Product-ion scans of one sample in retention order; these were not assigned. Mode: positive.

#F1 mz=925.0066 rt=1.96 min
INTENSE [> 30 %]	922.0115
MODERATE [10–30 %]	789.9855 923.0139
FAINT [≤ 10 %]	545.9568 677.9771

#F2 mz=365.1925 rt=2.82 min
INTENSE [> 30 %]	365.1931
MODERATE [10–30 %]	363.1730
FAINT [≤ 10 %]	149.0950 161.0407 170.1199 184.1097 188.1088 195.1010 232.1458 245.0987 247.0850 322.1654 345.1986 356.6901

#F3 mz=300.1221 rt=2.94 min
INTENSE [> 30 %]	300.1219
MODERATE [10–30 %]	98.0581 150.0525
FAINT [≤ 10 %]	105.0694 108.0454 122.0583 129.0830 148.0374 169.0494 211.0485 222.0908 240.0977 241.1368 253.0501

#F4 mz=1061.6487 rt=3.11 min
INTENSE [> 30 %]	211.1440 424.2787 442.2902 741.5131 751.5005 769.5022 1061.6492
MODERATE [10–30 %]	392.2155 425.2814 523.3461 541.3624 752.5016 770.5111 932.5695

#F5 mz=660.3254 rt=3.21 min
INTENSE [> 30 %]	224.0459 244.1321 642.3124 643.3146 644.3107
MODERATE [10–30 %]	116.0700 188.1298 198.1126 226.0433 276.1595 280.1097 313.1733 660.3276
FAINT [≤ 10 %]	245.1401

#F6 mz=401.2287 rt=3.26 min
INTENSE [> 30 %]	401.2297
MODERATE [10–30 %]	114.1278
FAINT [≤ 10 %]	134.0956 170.1170 205.1302 228.1040 231.0519 231.1185 241.1529 269.1506 270.1101 347.2012 365.2868 399.3120

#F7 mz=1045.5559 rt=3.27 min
INTENSE [> 30 %]	1045.5515
MODERATE [10–30 %]	228.1603 401.2182 532.2649 541.2927
FAINT [≤ 10 %]	215.1196 224.1646 236.1072 306.2468 370.2326 397.2233 538.2590 654.3880 1042.5508

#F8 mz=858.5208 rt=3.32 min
INTENSE [> 30 %]	401.2286 402.2312 480.2819 481.2859
FAINT [≤ 10 %]	212.0499 331.2001 383.2267 411.2360 458.2514 458.3010 476.7571 482.2922 521.3131 856.4132

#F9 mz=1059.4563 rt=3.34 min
INTENSE [> 30 %]	1059.4569
MODERATE [10–30 %]	538.2157 538.7126 539.2181
FAINT [≤ 10 %]	211.1518 392.2268 458.2967 504.2361 507.1732 516.2059 539.3402 539.7223 1041.4556 1056.4420

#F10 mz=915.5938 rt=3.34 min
INTENSE [> 30 %]	184.1302 331.2003 458.2983
MODERATE [10–30 %]	100.1122 314.1763 332.2020 459.3003 460.3097
FAINT [≤ 10 %]	275.1726 311.2021 333.2076 383.2122 538.2168 644.4342

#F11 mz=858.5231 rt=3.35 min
INTENSE [> 30 %]	401.2283 402.2312 480.2825
MODERATE [10–30 %]	481.2839
FAINT [≤ 10 %]	151.0956 184.1335 207.1200 353.1822 361.2404 368.2001 397.1873 403.2383 459.3059 482.2755

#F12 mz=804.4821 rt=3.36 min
INTENSE [> 30 %]	804.4857
MODERATE [10–30 %]	401.2243
FAINT [≤ 10 %]	120.0829 237.1333 285.1013 323.1349 341.2206 349.1911 371.2098 448.2590 458.3041 480.2823 577.3311 605.1887

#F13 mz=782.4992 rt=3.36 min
INTENSE [> 30 %]	226.1162 401.2288 402.2325 555.3484 556.3647
MODERATE [10–30 %]	115.0876 146.1159 198.1217 297.1577 339.2037 403.2355 410.2383 566.3550 637.3891

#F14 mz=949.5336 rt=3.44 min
INTENSE [> 30 %]	949.5343
MODERATE [10–30 %]	494.3009 945.5628
FAINT [≤ 10 %]	100.1130 116.0520 210.1479 285.1261 366.2652 477.2799 480.2872 631.3805 752.4402 946.5451 947.5604

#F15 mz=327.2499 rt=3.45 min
INTENSE [> 30 %]	327.2499
MODERATE [10–30 %]	109.1013
FAINT [≤ 10 %]	105.0690 136.0398 136.9728 143.0829 145.0997 171.1181 190.1494 229.1400 235.1293 270.7935 274.1827 275.1960

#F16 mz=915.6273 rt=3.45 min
INTENSE [> 30 %]	309.2153 375.2260 488.3120 915.6238
MODERATE [10–30 %]	156.1015 210.1483 241.1886 347.2337 376.2328 489.3152 616.4223 728.5002 826.5797 827.5811

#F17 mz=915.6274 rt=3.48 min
INTENSE [> 30 %]	309.2157 375.2264 488.3095 915.6332
MODERATE [10–30 %]	210.1482 310.2231 347.2309 420.2829 489.3121 615.4131 616.4091 826.5770 827.5749 828.5832

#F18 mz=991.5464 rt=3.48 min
INTENSE [> 30 %]	991.5469
MODERATE [10–30 %]	947.5300
FAINT [≤ 10 %]	162.0965 170.1139 194.1186 275.1330 417.7356 439.3275 489.2132 517.2341 584.7801 974.5552

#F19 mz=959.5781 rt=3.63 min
INTENSE [> 30 %]	959.5828
MODERATE [10–30 %]	574.7969 915.5546
FAINT [≤ 10 %]	165.1277 172.1172 384.2102 459.2544 488.2735 491.2745 654.3228 760.4896 804.4822 898.1785 957.5792

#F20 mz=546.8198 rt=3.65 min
INTENSE [> 30 %]	150.0904 168.1363 196.1325 546.8190
MODERATE [10–30 %]	136.1117 154.1595 167.0829 169.1382 181.1331 209.1283 215.1358 268.1266 444.2807 458.2841

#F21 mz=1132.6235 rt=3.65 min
INTENSE [> 30 %]	1132.6284
MODERATE [10–30 %]	196.1311 309.2229 386.2041 420.1901
FAINT [≤ 10 %]	243.1136 410.2687 475.2920 566.2851 574.8049 575.3049 1088.5923 1113.6179 1114.6205

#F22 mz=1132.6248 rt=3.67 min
INTENSE [> 30 %]	1132.6261
MODERATE [10–30 %]	574.8027 575.3062
FAINT [≤ 10 %]	207.1087 215.1156 243.1139 264.1590 387.2122 398.2282 420.1938 515.2883 1088.5894 1092.6111 1130.5948

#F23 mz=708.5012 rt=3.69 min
INTENSE [> 30 %]	327.2279 399.2124 401.2286
MODERATE [10–30 %]	186.1467 328.2329 329.1729 331.1879 400.2154 402.2357 454.3269 567.4066
FAINT [≤ 10 %]	210.1475 332.1908 568.4152

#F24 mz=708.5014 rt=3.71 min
INTENSE [> 30 %]	327.2253 329.1729 399.2144 401.2285
MODERATE [10–30 %]	186.1487 210.1469 331.1848 400.2163 402.2302 454.3234 567.4092
FAINT [≤ 10 %]	328.2291 382.2758 549.7970

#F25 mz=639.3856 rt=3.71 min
INTENSE [> 30 %]	329.1714 331.1874
MODERATE [10–30 %]	330.1744 332.1898
FAINT [≤ 10 %]	333.1967

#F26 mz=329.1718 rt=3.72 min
INTENSE [> 30 %]	329.1717
FAINT [≤ 10 %]	154.0351 225.0763 266.9953 275.1890 310.6887 311.2441 313.1708 318.1662

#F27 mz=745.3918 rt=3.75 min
INTENSE [> 30 %]	331.1869 437.1921
MODERATE [10–30 %]	329.1683 332.1908 438.1959
FAINT [≤ 10 %]	190.1327 231.0943 333.1933 366.1475 437.1309 438.1503 439.1997 574.7759 575.2629

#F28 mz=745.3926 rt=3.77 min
INTENSE [> 30 %]	331.1867 437.1916 438.1932
MODERATE [10–30 %]	329.1686 332.1902 439.1983
FAINT [≤ 10 %]	171.1127 300.1230 330.1729 333.1944 348.6684 386.1876 440.2104 587.2753

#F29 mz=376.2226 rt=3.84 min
INTENSE [> 30 %]	376.2210
MODERATE [10–30 %]	109.0990 121.0395
FAINT [≤ 10 %]	117.0739 130.0880 131.0815 149.0708 173.1191 191.1142 199.1448 220.1321 228.1584 374.1408 374.3165

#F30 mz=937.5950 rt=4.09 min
INTENSE [> 30 %]	241.1524 368.2521 695.4710
MODERATE [10–30 %]	130.1217 201.1586 214.1613 342.2382 354.2395 369.2548 437.2820 681.4531 696.4694 697.4515 937.5942

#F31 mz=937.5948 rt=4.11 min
INTENSE [> 30 %]	241.1540 368.2524
MODERATE [10–30 %]	100.1126 242.1551 324.2268 369.2557 695.4692 696.4711
FAINT [≤ 10 %]	211.1432 229.1542 342.2374 455.3203 697.4486 937.5861

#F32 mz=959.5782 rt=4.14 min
INTENSE [> 30 %]	959.5774
FAINT [≤ 10 %]	463.2949 488.2712 488.7748 489.2669 491.2779 776.4924 804.4861 805.4837 916.5388 941.5626 942.5765 956.5812 957.5625

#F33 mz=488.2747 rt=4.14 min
INTENSE [> 30 %]	488.2731
MODERATE [10–30 %]	210.1495 249.1436 296.6739 317.1811 331.1875 337.1864 346.1907 353.2162 353.7050 365.7128 387.7249 466.2670
FAINT [≤ 10 %]	457.2535

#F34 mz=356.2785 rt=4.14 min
INTENSE [> 30 %]	356.2774
MODERATE [10–30 %]	149.0580 310.2386
FAINT [≤ 10 %]	109.1053 110.1040 126.1249 137.0892 241.1616

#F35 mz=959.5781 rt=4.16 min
INTENSE [> 30 %]	959.5735
FAINT [≤ 10 %]	368.2577 479.2641 479.7689 488.2787 602.3153 635.3990 760.4940 776.4866 777.4924 804.4824 805.4830 941.5595 957.5641

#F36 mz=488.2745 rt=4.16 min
INTENSE [> 30 %]	488.2746
MODERATE [10–30 %]	100.1117 155.1157 210.1479 211.1519 285.1687 331.1812 337.1813 359.7130 396.7357 409.2078 427.2275 479.2641 480.2611

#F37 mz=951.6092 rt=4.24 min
INTENSE [> 30 %]	368.2540 695.4692
MODERATE [10–30 %]	100.1135 130.1272 241.1535 242.1544 369.2588 455.3260 696.4772
FAINT [≤ 10 %]	130.0517 213.1583 342.2442 370.2326 727.7575

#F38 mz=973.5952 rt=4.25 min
INTENSE [> 30 %]	973.5969
MODERATE [10–30 %]	929.5646
FAINT [≤ 10 %]	368.2509 448.0985 471.1041 491.2234 495.7979 505.2870 592.3196 635.4059 774.4630 818.4995 930.5724 955.5770

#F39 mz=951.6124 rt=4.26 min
INTENSE [> 30 %]	241.1543 368.2536 695.4669
MODERATE [10–30 %]	100.1133 130.1218 213.1562 242.1550 257.1460 369.2581 370.2314 696.4698 711.4608 951.6031
FAINT [≤ 10 %]	455.3227

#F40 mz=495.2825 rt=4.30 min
INTENSE [> 30 %]	495.2824
MODERATE [10–30 %]	344.1926 381.7221 473.2695
FAINT [≤ 10 %]	239.1154 284.1679 296.6736 328.1517 331.1846 336.1946 344.6929 356.1851 403.7396 451.7550

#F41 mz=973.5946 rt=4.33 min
INTENSE [> 30 %]	973.5954
FAINT [≤ 10 %]	368.2511 369.2574 486.7763 495.2834 495.7876 496.2850 505.3010 818.4979 929.5671 930.5703 970.5872 971.0873 971.5853

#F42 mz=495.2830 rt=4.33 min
INTENSE [> 30 %]	495.2822
MODERATE [10–30 %]	403.7371
FAINT [≤ 10 %]	261.1351 302.1655 317.1839 326.1918 331.1832 344.1917 360.2132 381.7241 382.2311 451.2544 473.2664 486.7696

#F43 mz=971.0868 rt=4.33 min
INTENSE [> 30 %]	368.2531 495.2825 495.7848 695.4675
MODERATE [10–30 %]	241.1518 369.2573 496.2856 496.7872 696.4711 951.6119 952.6116 971.0812
FAINT [≤ 10 %]	370.2336 953.6181

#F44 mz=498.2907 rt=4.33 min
INTENSE [> 30 %]	495.2800 495.7864
MODERATE [10–30 %]	331.1840 331.6810 496.2834 496.7800 498.2885
FAINT [≤ 10 %]	156.1006 210.1488 249.1387 304.1811 353.7115 381.7215 382.2316

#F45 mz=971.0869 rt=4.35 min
INTENSE [> 30 %]	368.2545 495.2849 495.7852
MODERATE [10–30 %]	241.1531 369.2572 496.2865 695.4681 696.4753 951.6108 952.6170 953.6194 971.0847
FAINT [≤ 10 %]	370.2350 455.3237

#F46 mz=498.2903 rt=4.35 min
INTENSE [> 30 %]	495.2845 495.7849 496.2848
MODERATE [10–30 %]	241.1239 261.1369 275.1527 331.1862 339.1722 344.1926 382.2268 395.7165 404.2456 496.7884 498.2863

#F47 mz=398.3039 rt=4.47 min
INTENSE [> 30 %]	398.3029
MODERATE [10–30 %]	146.0991 147.0820 147.0998 160.1107 216.1792 230.1898 258.2209 288.2329 314.2518
FAINT [≤ 10 %]	110.0706 145.1052 161.1128 315.2441

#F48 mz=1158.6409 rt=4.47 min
INTENSE [> 30 %]	1158.6429
FAINT [≤ 10 %]	168.1028 437.2497 519.2749 632.3821 684.3987 856.4518 973.5438 974.5396 975.5259 1141.6459

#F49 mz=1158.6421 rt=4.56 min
INTENSE [> 30 %]	1158.6410
MODERATE [10–30 %]	973.5374 974.5432
FAINT [≤ 10 %]	140.1064 168.1001 334.1733 335.1800 371.2120 495.2520 519.2712 587.8058 974.7180 975.5412 1119.6440

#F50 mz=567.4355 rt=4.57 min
INTENSE [> 30 %]	134.0956 140.1063 168.0998 186.1116 334.1753 479.2845 545.8339 546.3321 559.8287 560.3266
MODERATE [10–30 %]	136.1127 181.1317 251.1400 279.1659

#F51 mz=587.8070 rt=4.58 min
INTENSE [> 30 %]	495.2546 495.7541 587.8069
MODERATE [10–30 %]	134.0952 258.1479 308.1443 365.1877 496.2576 559.2515
FAINT [≤ 10 %]	259.1497 299.1422 422.7117 436.7165 497.2473

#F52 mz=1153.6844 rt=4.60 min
INTENSE [> 30 %]	168.1025 334.1756 370.2079 436.2430 973.5302 1118.6561 1120.6580
MODERATE [10–30 %]	251.1405 335.1790 520.2910 632.3658 683.4108 974.5442 1119.6495

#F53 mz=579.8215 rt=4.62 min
INTENSE [> 30 %]	140.1062 168.1008 570.8167 571.3188
MODERATE [10–30 %]	134.0965 186.1458 486.2665 556.8184 571.8229
FAINT [≤ 10 %]	141.1125 208.0929 436.2470 447.2574 572.3212

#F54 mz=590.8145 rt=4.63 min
INTENSE [> 30 %]	134.0965 258.1464 495.2541 495.7569 496.2612 587.8065 588.3074 588.8120 590.8176
MODERATE [10–30 %]	208.0936 299.1373 437.2195 481.2592 559.2495

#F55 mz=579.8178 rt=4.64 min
INTENSE [> 30 %]	134.0948 140.1061 168.1005 570.8176 571.3203
MODERATE [10–30 %]	186.1458 392.2144 464.7645 556.8262 559.8257 560.3304 571.8196 572.3195 579.8232

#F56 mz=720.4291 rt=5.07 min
INTENSE [> 30 %]	322.2069 720.4279
MODERATE [10–30 %]	264.1778 381.1985 433.2849 434.2763 452.2457 517.3327
FAINT [≤ 10 %]	249.1522 306.1841 309.1738 324.2137 325.0856 341.2159

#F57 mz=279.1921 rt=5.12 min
INTENSE [> 30 %]	279.1922
MODERATE [10–30 %]	195.1396 261.2211
FAINT [≤ 10 %]	95.1100 105.0687 115.0565 121.1002 163.1423 173.1269 209.1573 235.1688 277.2164

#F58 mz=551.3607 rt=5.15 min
INTENSE [> 30 %]	263.1292 279.1929 281.1402 299.1537 313.1666 331.1744 551.3605
MODERATE [10–30 %]	253.1452 269.1413 280.1937 282.1458 295.1551 300.1557 317.1621

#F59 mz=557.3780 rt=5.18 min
INTENSE [> 30 %]	301.1735
MODERATE [10–30 %]	140.1081 168.1010 181.1342 279.1882 299.1663 302.1776 305.1779 334.1727 405.2521 406.7450 436.2449 483.2949
FAINT [≤ 10 %]	264.1331

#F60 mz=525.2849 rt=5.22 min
INTENSE [> 30 %]	525.2863
MODERATE [10–30 %]	435.2523 437.2274 495.2690 507.2717 508.2813
FAINT [≤ 10 %]	421.2374 423.2182 434.2481 436.2561 438.2290 449.2639 463.2808 509.2776

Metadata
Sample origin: Alcyonacea (coral)
MS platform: maXis 4G
Preparation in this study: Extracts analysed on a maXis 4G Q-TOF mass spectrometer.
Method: maXis 4G, LC-MS/MS
Material: coral extract
Data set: SIO coral
